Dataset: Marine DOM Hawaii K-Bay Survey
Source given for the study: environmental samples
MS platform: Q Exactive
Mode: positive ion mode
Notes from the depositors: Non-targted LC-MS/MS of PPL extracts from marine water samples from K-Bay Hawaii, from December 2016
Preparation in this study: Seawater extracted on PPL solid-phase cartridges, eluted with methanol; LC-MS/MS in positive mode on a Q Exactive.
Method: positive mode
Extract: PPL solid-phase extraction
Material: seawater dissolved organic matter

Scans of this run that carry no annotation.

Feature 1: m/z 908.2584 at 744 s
90.9769 35
91.0574 100
149.0448 10
158.9641 40
167.0557 61
168.0563 8
221.0843 18
225.0428 32
226.9519 74
227.9549 9
228.9553 9
239.0954 59
240.0955 20
241.0917 23
285.0093 17
286.0096 10
299.0614 59
300.0616 30
301.0580 25
355.0694 40
356.0697 27
357.0670 38
359.0278 63
360.0297 25
361.0260 44
429.0884 23
430.0894 24
431.0867 24

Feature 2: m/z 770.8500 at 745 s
90.9766 37
158.9641 55
226.9516 100
227.9549 4
294.9382 4
362.9265 24
430.9142 10

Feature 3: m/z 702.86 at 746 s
87.0441 4
90.9767 41
158.9642 53
226.9516 100
227.9552 5
294.9381 5
362.9265 21
363.9296 2
430.9135 6

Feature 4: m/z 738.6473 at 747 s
87.0442 8
90.9764 1
117.0906 1
158.9640 1
226.9504 1
457.3764 58
458.3802 19
738.6478 100

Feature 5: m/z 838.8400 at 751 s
87.0441 5
90.9767 28
158.9642 46
226.9516 100
227.9546 4
294.9373 5
362.9263 28
363.9283 2
430.9138 20

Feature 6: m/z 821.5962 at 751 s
90.9765 4
91.9250 5
158.9640 14
226.9517 17
265.9225 3
469.5045 4
821.5972 100

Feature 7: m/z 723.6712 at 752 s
80.9481 4
81.0314 3
87.0441 49
89.8941 2
90.9767 9
129.9876 3
154.8845 2
158.9644 8
162.9978 5
175.1329 2
190.9519 2
203.1275 3
216.9229 11
226.9520 16
298.9743 3
352.8982 3
385.1795 3
446.8817 2
723.6729 100

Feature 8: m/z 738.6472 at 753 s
457.3762 56
458.3794 19
738.6479 100

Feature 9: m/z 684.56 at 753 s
83.0856 7
85.1013 18
87.0443 9
89.0598 100
90.0631 4
97.1011 8
117.0910 9
133.0859 58
134.0890 2
177.1123 18
221.1381 5
226.9517 4
447.3481 4
667.5298 3

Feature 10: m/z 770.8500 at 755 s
90.9767 31
158.9642 42
226.9516 100
227.9552 4
294.9377 4
362.9263 23
363.9301 2
430.9143 11

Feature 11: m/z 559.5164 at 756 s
90.9768 3
135.0028 1
157.9954 1
162.9986 1
214.1228 1
218.9205 1
226.9517 1
239.8269 1
270.9779 1
296.2954 3
357.1480 1
559.5177 100

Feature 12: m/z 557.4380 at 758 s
80.9481 5
82.9450 2
87.0442 2
90.9767 15
149.9952 1
158.9641 11
198.8206 1
216.9227 10
218.9198 7
226.9516 16
237.1789 1
557.4387 100

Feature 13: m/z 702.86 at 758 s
87.0442 5
90.9767 40
158.9641 50
226.9516 100
227.9551 5
294.9383 5
362.9263 22
430.9127 5

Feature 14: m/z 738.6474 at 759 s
457.3763 54
458.3796 16
738.6479 100

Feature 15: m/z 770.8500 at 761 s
90.9767 38
158.9642 52
226.9516 100
227.9554 4
294.9385 4
362.9266 22
430.9137 11

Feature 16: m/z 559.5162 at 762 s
82.9449 1
90.9765 3
135.0023 1
158.9649 1
226.9515 1
357.1471 1
447.6647 1
519.2609 36
559.5175 100

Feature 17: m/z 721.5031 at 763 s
87.0442 100
87.8933 5
90.9767 11
146.9294 4
158.9642 7
226.9516 22
283.1081 5
396.9853 5
469.2762 28
470.2807 5
493.2788 9
505.3990 59
506.4031 10
519.2607 23

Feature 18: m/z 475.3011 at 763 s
91.9265 3
135.0029 25
251.0204 4
251.0466 100
252.0504 10
270.9775 5
307.1084 67
308.1119 14
363.1721 91
364.1746 26
419.2339 15

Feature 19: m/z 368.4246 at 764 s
80.9480 2
90.9767 21
104.0085 2
107.9668 5
147.0142 3
158.9643 4
324.3258 73
368.4252 100

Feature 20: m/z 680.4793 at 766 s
327.0775 13
328.0808 2
383.1407 32
384.1446 8
439.2033 56
440.2067 17
495.2659 100
496.2691 37
551.3287 46
552.3317 22
607.3912 43
608.3947 23
663.4540 24
664.4574 15

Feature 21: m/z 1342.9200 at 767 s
327.0771 6
383.1411 21
384.1441 3
439.2036 49
440.2062 9
495.2657 100
496.2702 23
551.3284 53
552.3328 12
607.3909 53
608.3951 17
663.4537 73
664.4572 28

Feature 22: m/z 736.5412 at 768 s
75.1000 26
78.9531 4
81.9996 4
90.9768 50
107.9665 20
118.0633 4
158.0848 5
158.9644 56
226.9519 100
227.9553 6
243.9413 32
362.9262 9
429.1407 5
460.7589 5
480.8571 5
520.4377 10
548.6711 5
652.4866 5

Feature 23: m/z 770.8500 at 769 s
90.9767 40
109.0760 4
110.0712 3
158.9642 48
226.9516 100
227.9556 4
294.9390 4
362.9265 22
430.9143 11

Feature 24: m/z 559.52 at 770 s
82.9451 1
90.9768 2
91.9249 1
135.0033 2
158.9636 1
195.9843 1
197.2415 1
307.7089 1
357.1490 1
519.2616 35
559.5175 100

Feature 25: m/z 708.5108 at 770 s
327.0773 10
328.0807 2
383.1407 32
384.1439 7
439.2033 58
440.2068 17
495.2659 100
496.2691 40
551.3286 49
552.3315 23
607.3912 49
608.3947 27
663.4537 37
664.4573 23

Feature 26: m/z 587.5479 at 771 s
80.9481 4
87.0442 2
90.9767 4
91.0951 1
101.0709 1
158.9634 2
162.9976 3
216.9234 4
226.9519 3
459.3258 1
519.2606 25
520.2654 18
587.5488 100

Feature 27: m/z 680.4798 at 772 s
327.0786 14
383.1407 36
384.1443 7
439.2032 63
440.2066 18
495.2660 100
496.2695 38
551.3287 49
552.3322 21
607.3907 47
608.3951 25
663.4542 26
664.4586 16

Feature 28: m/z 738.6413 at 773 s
87.0442 7
90.9768 5
115.0763 3
162.9988 4
165.9941 3
174.9181 3
177.8098 3
263.9569 4
309.9802 3
457.3762 53
458.3802 17
501.1178 3
738.6460 100

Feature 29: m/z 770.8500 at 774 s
90.9767 36
158.9642 49
226.9517 100
227.9548 4
294.9379 5
362.9267 24
430.9136 11

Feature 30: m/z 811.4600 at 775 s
87.0441 10
90.9767 2
226.9514 8
270.9864 15
271.9880 2
273.1798 4
288.9973 3
299.2900 2
301.2111 7
311.1693 2
329.0269 26
550.4904 2
555.2217 33
556.2232 7
583.2523 34
584.2563 13
811.4603 100
